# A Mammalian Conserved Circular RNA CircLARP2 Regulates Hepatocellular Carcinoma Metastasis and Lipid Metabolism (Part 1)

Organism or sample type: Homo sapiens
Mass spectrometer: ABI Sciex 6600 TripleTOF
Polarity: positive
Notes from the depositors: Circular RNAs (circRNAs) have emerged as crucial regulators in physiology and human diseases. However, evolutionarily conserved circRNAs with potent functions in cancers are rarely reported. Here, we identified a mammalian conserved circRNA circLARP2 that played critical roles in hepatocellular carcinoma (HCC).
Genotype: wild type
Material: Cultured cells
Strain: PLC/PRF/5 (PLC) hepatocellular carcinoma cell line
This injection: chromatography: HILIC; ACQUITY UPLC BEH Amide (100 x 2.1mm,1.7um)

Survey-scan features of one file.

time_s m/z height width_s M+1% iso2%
235 112.050 7.3e3 6 - -
235 245.410 5.9e3 5 - -
235 129.103 3.8e3 7 - -
235 104.081 2.6e3 10 - -
235 546.273 5.0e3 6 - -
235 548.296 4.5e3 5 30 -
236 238.106 1.3e4 9 18 -
236 339.292 6.3e3 4 28 -
236 298.096 6.3e3 17 - -
236 268.105 3.9e3 9 - -
236 175.056 3.7e3 3 - -
236 405.738 2.8e3 7 - -
236 120.081 2.3e3 7 - -
236 146.116 4.0e3 5 - -
236 284.096 2.5e3 7 - -
236 145.075 2.5e3 9 - -
236 111.090 2.2e3 12 - -
237 223.107 3.7e3 5 - -
237 279.095 3.1e3 6 - -
237 100.111 2.6e3 8 - -
238 204.086 3.1e3 4 - -
239 278.085 1.6e4 4 - -
239 217.064 1.4e4 5 - -
239 294.059 1.0e4 5 12 8
239 498.281 4.2e3 5 27 -
239 226.068 2.6e3 5 - -
239 176.037 2.4e3 7 - -
239 605.303 4.8e3 4 33 -
239 114.036 4.0e3 5 - -
239 607.319 3.4e3 5 34 -
239 365.302 3.2e3 4 - -
240 293.115 2.0e4 5 11 6
240 160.041 5.6e3 6 - -
240 496.265 3.4e3 5 - -
240 164.072 3.0e3 5 - -
240 363.286 2.7e3 5 36 -
240 645.295 2.5e3 5 - -
241 623.313 8.5e3 4 29 -
241 180.068 7.9e3 4 - -
241 130.049 7.5e3 5 8 15
